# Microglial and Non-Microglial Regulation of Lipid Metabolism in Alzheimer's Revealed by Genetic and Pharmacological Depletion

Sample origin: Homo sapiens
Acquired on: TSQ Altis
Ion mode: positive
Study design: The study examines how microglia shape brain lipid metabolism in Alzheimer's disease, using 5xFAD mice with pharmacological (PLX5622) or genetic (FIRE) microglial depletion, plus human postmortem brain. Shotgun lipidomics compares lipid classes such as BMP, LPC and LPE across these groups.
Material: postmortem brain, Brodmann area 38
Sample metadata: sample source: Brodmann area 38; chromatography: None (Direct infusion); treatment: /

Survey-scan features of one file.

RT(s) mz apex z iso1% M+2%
385 988.3 2.0e5 - - -
385 958.3 1.7e5 - - -
385 963.2 1.7e5 - - -
386 978.9 2.7e5 1 82 -
386 871.4 2.6e5 - - -
386 601.9 2.5e5 - - -
386 903.6 2.0e5 - - -
386 978.0 2.0e5 - - -
386 857.1 2.0e5 - - -
386 960.0 1.7e5 - - -
386 889.6 2.4e5 - - -
386 877.2 2.0e5 - - -
387 702.4 2.6e5 - - -
387 631.0 2.6e5 - - -
387 961.4 2.4e5 - - -
387 972.2 2.0e5 - - -
388 887.1 2.2e5 - - -
389 616.1 2.5e5 - - -
389 912.0 2.3e5 - - -
389 862.3 2.3e5 - - -
389 951.8 2.1e5 - - -
389 911.1 2.0e5 - - -
390 672.3 2.7e5 - - -
390 619.9 2.5e5 - - -
390 855.1 2.5e5 - - -
390 659.1 2.5e5 - - -
390 906.7 2.4e5 - - -
390 928.8 2.2e5 - - -
390 905.2 2.1e5 - - -
390 989.1 1.9e5 - - -
390 858.1 1.7e5 - - -
390 996.7 1.7e5 - - -
390 949.1 1.5e5 - - -
390 919.8 2.3e5 - - -
390 888.2 2.2e5 - - -
390 992.3 2.0e5 - - -
390 892.9 1.9e5 - - -
390 904.0 1.9e5 - - -
391 615.2 2.6e5 - - -
391 895.3 2.4e5 - - -
391 889.0 2.0e5 - - -
391 998.1 1.7e5 - - -
392 729.2 2.5e5 - - -
392 633.3 2.5e5 - - -
392 961.9 2.4e5 - - -
392 881.0 2.3e5 - - -
392 927.4 1.8e5 - - -
393 994.0 2.2e5 - - -
393 950.1 1.9e5 - - -
394 872.1 2.6e5 - - -
394 863.5 2.5e5 - - -
394 914.1 2.4e5 - - -
394 980.7 2.1e5 - - -
394 991.3 1.9e5 - - -
394 858.5 2.6e5 - - -
394 667.4 2.3e5 - - -
394 668.2 2.3e5 - - -
395 857.3 2.5e5 - - -
395 928.0 2.3e5 - - -
395 909.8 2.3e5 - - -
395 894.2 2.0e5 - - -
395 925.0 1.9e5 - - -
396 923.1 2.5e5 - - -
396 890.0 2.4e5 - - -
396 975.6 2.3e5 - - -
396 883.3 2.2e5 - - -
396 952.9 1.8e5 - - -
396 843.2 1.5e5 - - -
397 933.1 1.9e5 - - -
398 887.8 2.4e5 - - -
398 881.8 2.2e5 - - -
398 847.2 2.5e5 - - -
398 956.2 2.2e5 - - -
398 991.6 2.1e5 - - -
398 822.1 2.0e5 - - -
399 632.8 2.6e5 - - -
399 993.1 2.4e5 - - -
399 951.2 2.3e5 - - -
399 912.5 2.2e5 - - -
399 937.6 2.1e5 - - -
399 969.7 2.1e5 - - -
399 904.1 1.8e5 - - -
400 874.1 2.3e5 - - -
400 968.3 2.0e5 - - -
400 948.3 1.8e5 - - -
400 982.9 1.6e5 - - -
401 658.2 2.6e5 - - -
401 918.1 2.4e5 1 83 -
401 919.4 2.2e5 - - -
401 856.8 2.2e5 - - -
401 967.8 2.0e5 - - -
402 941.9 2.1e5 - - -
402 883.7 2.3e5 - - -
402 937.2 2.2e5 - - -
402 891.3 2.1e5 - - -
402 982.1 1.9e5 - - -
403 688.7 2.5e5 - - -
403 997.7 2.3e5 - - -
403 962.3 1.8e5 - - -
404 955.6 2.0e5 - - -
404 836.1 1.8e5 - - -
404 988.1 1.7e5 - - -
405 984.5 2.6e5 - - -
405 872.9 2.0e5 - - -
405 964.1 2.0e5 - - -
405 920.4 2.0e5 - - -
405 621.9 2.0e5 - - -
406 894.7 2.4e5 - - -
406 949.2 2.3e5 - - -
406 970.9 2.2e5 - - -
406 992.7 2.1e5 - - -
406 859.1 2.6e5 - - -
406 717.0 2.5e5 - - -
406 924.0 2.3e5 - - -
406 891.8 1.8e5 - - -
406 857.9 1.3e5 - - -
407 862.0 2.1e5 - - -
408 935.0 2.3e5 - - -
408 991.6 2.1e5 - - -
408 990.4 2.1e5 - - -
408 976.4 2.0e5 - - -
408 971.3 1.9e5 - - -
408 874.5 1.9e5 - - -
408 960.8 1.8e5 - - -
409 826.3 2.7e5 - - -
409 979.3 2.5e5 1 81 -
409 662.7 2.1e5 - - -
409 857.1 1.9e5 - - -
409 910.9 1.8e5 - - -
410 977.1 2.1e5 - - -
410 982.5 2.5e5 - - -
411 933.2 2.5e5 - - -
411 728.1 2.5e5 - - -
411 998.7 2.3e5 - - -
411 867.0 2.2e5 - - -
411 628.8 2.1e5 - - -
413 954.4 2.2e5 - - -
413 892.1 2.1e5 - - -
413 904.2 1.8e5 - - -
414 881.0 2.1e5 - - -
414 856.2 2.4e5 - - -
416 882.9 2.3e5 - - -
